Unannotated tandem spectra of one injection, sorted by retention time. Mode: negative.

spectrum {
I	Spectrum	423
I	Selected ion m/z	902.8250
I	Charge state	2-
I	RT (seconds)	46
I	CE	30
180.9713:0.35
248.9592:1.00
249.9627:0.04
316.9465:0.67
317.9506:0.04
384.9339:0.37
452.9208:0.31
453.9247:0.02
478.8517:0.02
520.9080:0.26
546.8410:0.02
588.8951:0.20
656.8822:0.14
724.8693:0.13
792.8567:0.12
808.8326:0.03
860.8409:0.07
928.8362:0.05
}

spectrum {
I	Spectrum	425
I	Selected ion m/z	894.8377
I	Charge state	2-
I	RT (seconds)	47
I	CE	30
248.9592:0.18
418.8467:0.41
458.8398:0.41
486.8334:0.42
492.8004:0.47
508.8162:0.32
526.8270:1.00
532.7924:0.17
554.8196:0.31
560.7874:0.41
576.8047:0.42
582.7697:0.20
594.8141:0.74
622.8078:0.27
628.7751:0.29
644.7913:0.57
662.8010:0.31
690.7911:0.32
696.7623:0.24
712.7790:1.00
758.7754:0.14
780.7654:0.67
}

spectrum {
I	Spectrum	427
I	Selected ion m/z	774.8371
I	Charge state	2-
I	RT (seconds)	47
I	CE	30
112.9838:0.48
334.8647:0.05
350.8604:0.23
368.8712:0.13
384.8216:0.08
418.8477:1.00
424.8135:0.16
458.8405:0.13
470.8186:0.11
486.8350:0.80
492.8010:0.41
508.7632:0.07
526.8265:0.13
538.8125:0.06
554.8220:0.56
560.7902:0.17
570.7959:0.05
576.7538:0.08
594.8136:0.08
622.8093:0.42
638.7822:0.09
644.7444:0.12
}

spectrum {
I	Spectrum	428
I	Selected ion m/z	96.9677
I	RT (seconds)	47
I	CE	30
78.9572:1.00
96.9678:0.19
}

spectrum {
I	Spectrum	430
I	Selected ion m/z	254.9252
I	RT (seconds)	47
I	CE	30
78.9572:0.31
112.9838:0.05
186.9374:1.00
254.9253:0.04
}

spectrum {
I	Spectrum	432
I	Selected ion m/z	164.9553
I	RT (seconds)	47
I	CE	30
78.9572:0.19
96.9677:1.00
}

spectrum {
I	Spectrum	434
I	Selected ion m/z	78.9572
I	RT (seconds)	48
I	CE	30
78.9171:0.01
78.9572:1.00
}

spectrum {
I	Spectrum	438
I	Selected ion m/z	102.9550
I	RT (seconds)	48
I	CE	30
50.0166:0.08
69.0187:0.51
74.0229:0.18
74.9601:1.00
102.9548:0.58
}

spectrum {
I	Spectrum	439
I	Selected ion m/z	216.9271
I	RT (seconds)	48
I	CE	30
78.9572:0.35
96.9203:0.05
96.9678:1.00
148.9482:0.02
198.9164:0.14
}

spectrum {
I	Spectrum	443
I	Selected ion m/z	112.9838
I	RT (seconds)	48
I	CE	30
66.2469:0.20
68.7226:1.00
81.0170:0.21
96.8339:0.34
96.8393:0.23
109.8115:0.22
}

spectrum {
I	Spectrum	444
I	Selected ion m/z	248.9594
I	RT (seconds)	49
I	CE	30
94.9231:0.04
96.9674:0.04
112.9838:1.00
}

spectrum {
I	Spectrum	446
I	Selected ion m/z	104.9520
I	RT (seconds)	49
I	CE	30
65.8882:0.12
76.9570:1.00
85.0355:0.15
104.9517:0.63
}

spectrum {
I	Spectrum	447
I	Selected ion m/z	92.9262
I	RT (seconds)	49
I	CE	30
92.9262:1.00
}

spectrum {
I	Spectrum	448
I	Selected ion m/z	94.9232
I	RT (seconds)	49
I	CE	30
68.5037:0.03
94.9232:1.00
}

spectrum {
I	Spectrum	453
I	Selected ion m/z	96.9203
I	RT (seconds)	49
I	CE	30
78.9572:1.00
96.9203:0.12
}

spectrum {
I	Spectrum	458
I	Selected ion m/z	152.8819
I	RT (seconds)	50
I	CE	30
67.0284:0.03
72.0073:0.06
80.0361:0.03
81.0440:0.04
92.9262:0.50
93.0440:0.31
94.9232:1.00
108.0548:0.06
109.0389:0.03
110.0705:0.15
118.0391:0.02
136.0498:0.08
137.0338:0.39
}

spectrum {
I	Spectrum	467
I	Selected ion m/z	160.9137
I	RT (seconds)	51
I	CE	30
59.0121:0.03
72.0074:0.04
74.0229:0.07
85.0277:0.03
92.9262:0.60
102.9550:0.02
104.0334:1.00
131.0443:0.07
131.9816:0.02
}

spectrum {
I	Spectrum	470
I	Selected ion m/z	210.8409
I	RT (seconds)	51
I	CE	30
92.9262:0.98
94.9232:1.00
152.8819:0.03
154.0104:0.20
154.0604:0.15
}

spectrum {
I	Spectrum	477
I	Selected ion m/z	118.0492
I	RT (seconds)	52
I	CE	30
72.0073:0.56
74.0229:1.00
75.0264:0.03
118.0491:0.28
}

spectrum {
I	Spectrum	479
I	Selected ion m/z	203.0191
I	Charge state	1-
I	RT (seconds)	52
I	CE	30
102.0542:0.11
127.0495:0.05
128.0335:0.20
145.0601:0.41
146.0441:1.00
168.0261:0.20
203.0189:0.03
}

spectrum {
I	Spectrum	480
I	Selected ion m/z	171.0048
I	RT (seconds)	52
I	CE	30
78.9572:1.00
96.9678:0.12
171.0047:0.26
}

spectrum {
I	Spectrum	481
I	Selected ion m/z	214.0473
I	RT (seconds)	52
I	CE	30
59.0119:0.09
71.0120:0.03
78.9573:0.27
89.0223:0.10
94.9232:1.00
96.9201:0.02
96.9674:0.07
101.0228:0.02
140.0101:0.56
146.0440:0.09
152.9940:0.17
154.0102:0.06
154.9271:0.05
156.9232:0.07
168.0258:0.03
214.0472:0.61
}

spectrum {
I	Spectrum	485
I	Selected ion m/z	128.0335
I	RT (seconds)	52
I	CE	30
82.0281:0.02
85.0276:0.02
101.0226:0.01
128.0335:1.00
}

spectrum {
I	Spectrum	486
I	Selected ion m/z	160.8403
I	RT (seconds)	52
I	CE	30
74.0229:0.01
87.0071:0.01
92.9261:0.01
104.0335:0.01
131.0443:0.02
144.0283:0.01
160.8404:1.00
}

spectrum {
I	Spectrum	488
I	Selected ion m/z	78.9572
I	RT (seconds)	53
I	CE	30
78.9170:0.01
78.9572:1.00
}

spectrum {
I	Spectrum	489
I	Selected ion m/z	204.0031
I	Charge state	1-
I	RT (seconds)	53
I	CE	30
102.0542:0.14
128.0335:0.19
146.0441:1.00
147.0477:0.04
168.0261:0.19
204.0029:0.03
}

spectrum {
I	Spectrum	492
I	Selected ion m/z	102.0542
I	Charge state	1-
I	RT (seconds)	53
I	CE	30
68.9247:0.05
96.8336:0.01
102.0542:1.00
}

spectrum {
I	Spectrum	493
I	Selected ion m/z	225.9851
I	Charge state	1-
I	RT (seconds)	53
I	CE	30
168.0261:1.00
169.0298:0.05
225.9851:0.20
}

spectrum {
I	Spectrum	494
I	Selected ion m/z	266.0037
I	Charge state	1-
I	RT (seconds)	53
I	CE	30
92.9261:0.03
96.9678:0.03
102.0542:0.13
128.0335:0.20
146.0441:1.00
147.0477:0.04
266.0039:0.03
}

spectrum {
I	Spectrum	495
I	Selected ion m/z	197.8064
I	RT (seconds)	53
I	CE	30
78.9572:0.24
140.0099:0.08
160.8404:0.34
162.8374:0.90
197.8065:1.00
}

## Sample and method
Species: Homo sapiens
Preparation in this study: Cell extracts dried and redissolved in 50% acetonitrile; UPLC HSS T3 column, water/acetonitrile with 0.1% formic acid gradient; Q-Exactive Plus, positive and negative ESI separately, m/z 70-1050.
This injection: strain: RKO; time: 72 h pyruvate deprivation; method: negative mode, HSS T3 reversed phase; genotype: SIRT3 knockdown (shSIRT3); material: colorectal cancer cells; treatment: nicotinamide 10 mM for 6 h, then pyruvate deprivation
Dataset: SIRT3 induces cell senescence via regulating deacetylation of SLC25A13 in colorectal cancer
